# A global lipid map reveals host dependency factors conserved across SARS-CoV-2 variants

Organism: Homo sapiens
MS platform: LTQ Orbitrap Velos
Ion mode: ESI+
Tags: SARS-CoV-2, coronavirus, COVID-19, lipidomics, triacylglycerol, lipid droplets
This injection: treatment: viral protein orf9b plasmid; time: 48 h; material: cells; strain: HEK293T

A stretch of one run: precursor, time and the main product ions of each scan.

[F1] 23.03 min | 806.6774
392.249:1000; 415.291:585;
788.546:127; 665.537:81;
294.252:57; 392.899:31;
421.316:30; 497.342:22;
420.325:20

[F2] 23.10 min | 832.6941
774.668:1000; 418.320:938;
691.666:718; 647.653:523;
415.415:501; 731.689:361;
523.447:244; 814.720:198;
633.622:177; 492.492:143;
773.134:108; 184.103:102;
648.411:100; 551.292:96;
745.638:70; 730.709:70;
608.210:64; 813.951:49;
579.532:47; 797.481:46;
565.669:42; 713.666:42;
788.832:42; 493.506:40;
790.509:40; 538.453:36;
386.396:36; 589.750:35;
771.389:35; 798.778:32;
750.673:32; 495.436:30;
625.491:28; 460.236:27;
642.934:27; 385.253:26

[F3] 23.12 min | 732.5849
365.261:1000; 364.252:819;
714.605:558; 366.245:466;
368.287:438; 369.306:268;
367.299:218; 184.017:126;
393.336:116; 713.924:52;
392.182:50; 394.236:42;
266.286:21; 591.574:21

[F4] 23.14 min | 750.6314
183.979:1000; 185.001:291;
186.004:114

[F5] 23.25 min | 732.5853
591.568:1000; 393.309:611;
392.312:417; 394.306:372;
714.605:234; 340.323:175;
339.332:114; 341.321:111;
365.271:66; 364.329:62;
366.292:40; 368.393:25;
367.387:22

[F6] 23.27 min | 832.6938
446.397:1000; 387.318:242;
774.664:165; 731.632:151;
789.703:118; 814.615:101;
647.725:83; 691.725:68;
418.402:49; 730.571:45;
788.671:43; 750.706:40;
463.379:36; 775.524:23;
790.851:23; 815.298:21;
692.761:21; 464.303:21

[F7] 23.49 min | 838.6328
146.983:1000; 655.566:606;
633.585:420; 779.559:202;
654.611:134; 838.634:88;
778.604:57; 467.256:44;
653.608:43

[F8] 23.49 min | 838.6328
779.850:1000; 778.802:253;
655.583:158; 777.809:37

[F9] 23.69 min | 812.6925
184.074:1000; 207.999:223;
753.572:206; 146.983:190;
605.555:97; 264.271:85;
629.555:72; 607.586:70;
596.622:64; 612.526:53;
168.908:44; 571.819:42;
664.248:42; 265.272:42;
428.751:40; 323.930:40;
321.742:40; 740.660:40;
332.114:39; 533.251:38;
141.156:37; 621.408:37;
241.221:36; 529.894:35;
448.667:34; 263.066:33;
100.932:32

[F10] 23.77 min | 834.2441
355.072:1000; 299.063:726;
357.070:671; 239.096:537;
356.073:535; 149.046:513;
221.086:469; 359.030:397;
225.044:343; 285.011:327;
167.056:321; 301.061:300;
300.064:279; 415.039:244;
361.028:217; 281.052:205;
417.037:203; 360.031:162;
240.097:140; 416.039:133;
287.009:132; 344.978:126;
222.087:123; 286.012:118;
283.051:117; 226.045:116;
341.019:112; 241.093:104;
282.053:102; 223.084:101;
346.977:89; 418.996:77;
400.989:75; 227.040:73;
343.016:71; 345.978:64

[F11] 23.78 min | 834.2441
355.066:1000; 357.091:779;
356.105:503; 281.055:275;
267.032:130; 282.126:126;
505.083:124; 503.032:108;
283.045:106; 429.088:102;
431.060:88; 343.007:63;
430.037:63; 504.235:58;
341.056:56; 417.036:52;
269.024:51; 221.170:50;
267.992:48; 415.182:30;
579.275:29; 817.094:27;
222.160:26; 342.130:23;
265.177:22

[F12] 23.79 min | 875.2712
815.657:1000; 184.001:643;
689.701:538; 816.599:520;
690.833:380; 550.380:219;
733.656:182; 831.514:174;
692.653:128; 814.756:115;
734.699:114; 691.593:82;
564.638:61; 818.622:57;
551.597:51; 790.630:50;
619.742:41; 857.520:36;
478.314:34; 569.344:32;
830.623:32; 185.167:31;
829.654:31; 486.272:29;
789.616:29; 832.690:28;
530.559:27; 792.714:27;
839.605:25; 749.281:24

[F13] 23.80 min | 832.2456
355.072:1000; 299.064:590;
184.074:342; 221.086:330;
359.030:325; 239.097:321;
149.046:289; 285.011:258;
415.039:232; 225.044:228;
281.053:206; 167.056:163;
344.978:110; 341.020:97;
400.987:80; 418.997:80;
429.092:65; 185.078:47;
295.104:27; 373.083:27;
489.057:23

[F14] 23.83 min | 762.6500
621.617:1000; 184.010:589;
762.661:181; 577.530:123;
184.992:50; 664.719:39;
744.737:29; 583.531:28;
565.590:27; 642.825:24;
743.716:20; 578.195:20

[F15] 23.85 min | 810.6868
146.983:1000; 751.575:551;
627.607:462; 184.074:386;
605.575:258; 262.254:215;
626.590:205; 164.009:185;
647.601:179; 669.582:129;
120.967:117; 627.527:112;
207.999:110; 750.583:72;
185.078:65; 419.346:54;
264.271:53; 133.087:52;
95.086:50; 418.343:46;
280.265:44; 247.208:40;
121.102:38; 291.234:38;
109.102:32; 767.563:31;
603.538:29; 583.257:28;
250.257:27

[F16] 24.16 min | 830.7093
184.075:1000; 185.078:174;
186.079:54

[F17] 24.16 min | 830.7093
184.008:1000; 184.976:156;
787.570:58; 185.989:39;
786.704:24

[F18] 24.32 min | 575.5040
575.507:1000; 265.288:234;
237.253:198; 557.631:98;
247.243:63; 263.153:59;
135.065:49; 515.459:43;
503.479:30; 293.330:28;
501.113:27; 238.270:27;
149.069:25; 259.138:25;
556.896:25; 319.348:24;
121.050:24; 519.308:23;
335.319:23; 219.247:20;
483.032:20; 338.285:19;
323.292:19; 531.518:18;
483.663:18; 163.176:18;
321.389:18; 264.295:17;
297.189:17; 509.496:17;
546.695:15; 543.552:12;
307.382:12; 173.093:11;
145.172:11; 311.159:11

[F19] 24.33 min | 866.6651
146.983:1000; 683.598:644;
661.616:429; 807.592:225;
866.665:111; 441.240:38;
184.074:34; 349.348:26

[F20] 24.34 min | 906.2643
355.072:1000; 359.031:883;
299.064:639; 239.096:482;
221.086:411; 225.045:396;
149.046:360; 429.092:322;
341.018:266; 285.011:223;
281.053:197; 415.040:173;
419.001:160; 400.989:159;
167.057:150; 475.013:84;
820.280:72; 891.747:69;
500.159:56; 870.420:53;
500.914:50; 398.162:50;
888.358:50; 360.801:48;
569.517:46; 118.993:44;
271.800:43; 343.055:43;
402.934:43; 104.927:43

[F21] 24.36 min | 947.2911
929.160:1000; 607.415:528;
888.881:434; 930.189:427;
827.658:427; 886.910:374;
859.871:369; 887.726:351;
860.821:316; 865.070:303;
840.847:288; 902.839:267;
910.768:258; 908.706:244;
828.594:242; 504.329:240;
817.870:218; 865.685:205;
464.406:190; 824.109:181;
863.772:180; 901.389:175;
875.644:171; 696.926:168;
648.611:166; 665.652:157;
489.513:155; 691.422:147;
548.708:147; 858.981:145;
649.363:140; 861.485:130;
613.372:128; 521.300:122;
522.336:109; 800.830:101

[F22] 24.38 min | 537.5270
281.218:1000; 297.301:440;
263.289:400; 155.080:262;
169.153:232; 141.066:216;
239.226:177; 113.047:161;
127.077:145; 99.074:137;
123.137:108; 257.300:100;
183.199:91; 137.059:68;
125.055:47; 151.166:42;
221.229:32; 165.193:31;
179.135:31

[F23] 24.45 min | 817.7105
184.018:1000; 185.019:207;
799.716:163; 798.664:134;
186.106:46

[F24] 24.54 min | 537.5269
281.282:1000; 297.340:485;
155.172:375; 263.302:358;
141.165:296; 169.133:207;
127.079:203; 239.287:184;
257.245:184; 183.234:183;
151.169:96; 123.161:92;
519.616:75; 137.146:50;
211.220:47; 207.211:45;
125.144:45; 221.217:40;
520.300:38; 179.208:29;
279.159:28; 504.271:24;
269.296:22

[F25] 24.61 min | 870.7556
794.702:1000; 812.619:396;
183.994:190; 632.548:180;
794.078:136; 650.537:116;
811.659:67

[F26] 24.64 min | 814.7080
184.074:1000; 264.270:192;
265.274:141; 266.277:44;
654.572:36; 623.001:30;
656.787:29; 185.077:29;
421.816:29; 438.762:28;
593.168:28; 283.282:28;
590.087:27; 259.201:26;
196.896:26; 165.150:26;
520.240:26; 736.252:26;
445.259:25; 638.353:25;
292.927:25; 186.077:25;
313.174:25; 267.119:23;
520.322:23

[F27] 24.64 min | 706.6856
184.075:1000; 580.369:49;
507.587:48; 408.727:48;
632.764:47; 257.079:46;
370.268:46; 435.040:45;
342.407:44; 269.778:43;
323.989:43; 382.773:43;
337.974:42; 417.383:41;
293.059:38; 127.085:37;
113.972:36

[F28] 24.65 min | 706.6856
184.129:1000; 580.462:578;
675.826:414; 688.835:405;
630.699:376; 648.605:259;
647.654:225; 565.679:221;
407.309:204; 634.766:167;
581.326:144; 578.977:140;
653.136:113; 356.422:109;
322.332:94; 689.862:87;
608.663:86; 496.516:80;
466.311:79; 448.487:78;
649.696:76; 547.785:69;
674.918:69; 454.406:65;
603.559:60; 367.378:54;
646.521:51; 357.385:47;
363.346:45; 663.700:38;
321.320:38; 451.437:36;
414.796:32; 602.440:26;
272.101:25; 453.321:25

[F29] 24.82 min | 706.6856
184.075:1000; 580.367:75;
357.356:36; 579.372:33;
134.833:31; 376.007:30;
474.092:25; 373.058:25;
323.985:25; 501.773:24;
328.083:23; 529.770:23;
581.037:23; 403.354:22;
614.395:22; 159.170:22;
123.122:20

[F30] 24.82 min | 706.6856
184.026:1000; 688.537:712;
675.697:680; 580.410:326;
565.633:140; 648.534:124;
356.434:109; 630.914:109;
646.643:100; 579.431:85;
630.299:84; 634.815:77;
453.203:77; 609.533:69;
622.060:65; 689.537:63;
478.492:62; 661.500:59;
652.583:59; 281.292:45;
460.866:45; 454.332:42;
636.276:41; 353.384:40;
290.142:39; 428.891:37;
624.684:36; 449.355:34;
566.393:33; 619.524:32;
678.414:32; 437.060:31;
698.181:31; 420.425:31;
552.128:30; 394.424:30

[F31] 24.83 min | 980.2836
299.063:1000; 359.030:854;
355.072:705; 149.046:545;
221.086:531; 225.044:500;
239.096:472; 415.039:376;
281.053:315; 167.056:312;
341.020:297; 285.011:284;
429.091:226; 344.978:195;
419.000:78; 475.008:72;
400.991:63; 498.487:45;
324.986:44; 540.959:42;
783.683:37; 619.965:35;
383.796:35; 460.483:33;
956.161:33; 763.165:32;
839.237:31; 324.285:31;
556.785:30; 570.493:30;
716.006:30; 270.770:29;
411.147:28; 227.026:28;
112.065:27; 179.910:26

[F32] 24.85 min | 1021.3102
963.855:1000; 881.733:729;
940.722:622; 962.851:516;
839.752:337; 838.774:254;
991.930:234; 935.678:212;
1004.990:200; 1003.765:196;
813.078:191; 434.270:190;
430.054:189; 937.778:181;
606.718:176; 880.721:172;
466.250:156; 627.694:142;
437.275:130; 553.653:124;
853.793:122; 685.622:120;
473.419:120; 698.564:117;
939.633:105; 753.618:63;
765.631:61; 867.632:56;
877.474:41

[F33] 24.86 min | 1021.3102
961.683:1000; 711.586:657;
1002.882:540; 962.884:485;
738.675:402; 737.528:283;
444.395:257; 430.235:242;
960.055:221; 708.606:213;
961.060:212; 880.869:212;
939.297:196; 736.535:170;
881.818:156; 700.430:156;
838.949:154; 403.319:146;
852.982:146; 431.473:145;
739.585:142; 712.510:137;
731.584:124; 713.513:124;
402.396:122; 417.299:117;
1003.805:96; 492.467:91;
901.932:90; 876.688:88;
795.502:85; 710.554:84;
943.543:83; 757.740:78;
362.976:77; 974.542:76

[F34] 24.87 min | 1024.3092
964.914:1000; 965.815:887;
868.233:517; 840.857:464;
994.911:427; 964.102:340;
950.907:255; 538.569:252;
977.676:241; 280.283:238;
880.758:218; 987.976:216;
782.469:204; 561.716:201;
910.054:165; 941.909:159;
818.701:158; 884.322:151;
1006.909:86; 742.585:78;
605.692:68; 1011.006:58;
840.036:46; 966.832:42;
731.521:38; 1005.965:29

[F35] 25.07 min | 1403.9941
1388.624:1000; 552.111:759;
851.657:508; 1360.539:502;
495.257:301; 823.671:261;
551.036:250; 689.380:235;
807.499:227; 1351.267:137;
871.637:74

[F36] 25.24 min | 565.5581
309.205:1000; 297.238:716;
253.194:603; 291.279:576;
183.208:450; 141.021:448;
169.104:435; 155.184:425;
239.208:306; 127.066:298;
197.113:268; 113.093:227;
281.303:142; 257.297:129;
123.035:120; 211.165:116;
165.152:93; 137.108:81;
125.078:67; 179.173:60;
307.807:57; 193.201:45;
547.648:44; 325.353:38;
235.221:34; 267.304:25;
299.364:25; 327.407:24;
221.265:22

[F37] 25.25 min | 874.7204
184.040:1000; 185.043:224;
186.034:67; 505.506:28;
599.334:24

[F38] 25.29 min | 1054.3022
299.063:1000; 355.072:979;
359.030:781; 239.096:621;
221.086:580; 225.044:580;
149.046:541; 184.074:400;
285.011:382; 415.039:348;
281.053:339; 167.056:329;
341.019:210; 344.978:210;
429.090:128; 418.995:120;
400.986:88; 475.007:68;
295.105:50; 373.084:40;
91.058:38; 283.032:33;
185.078:31; 489.056:31;
460.954:30; 326.968:29

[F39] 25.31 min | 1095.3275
1038.075:1000; 968.867:817;
757.566:715; 851.653:679;
729.476:670; 605.528:511;
1042.189:486; 786.632:438;
921.853:433; 1077.528:410;
754.552:397; 1079.113:385;
489.433:324; 1037.084:296;
1021.928:292; 354.092:290;
813.559:280; 1076.909:254;
1068.042:251; 830.085:248;
378.080:229; 896.252:217;
994.292:197; 458.468:196;
1050.120:192; 1035.021:181;
266.015:170; 720.669:151;
484.323:150; 1006.933:149;
1078.351:120; 809.590:112;
512.413:100; 979.915:99;
911.882:95; 430.254:84

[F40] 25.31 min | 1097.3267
1037.799:1000; 1038.985:889;
866.359:876; 787.576:747;
752.823:734; 1080.093:577;
1021.216:450; 1052.788:449;
839.524:433; 894.711:432;
1054.279:367; 1037.116:367;
1078.913:339; 895.556:279;
1067.141:261; 759.676:157
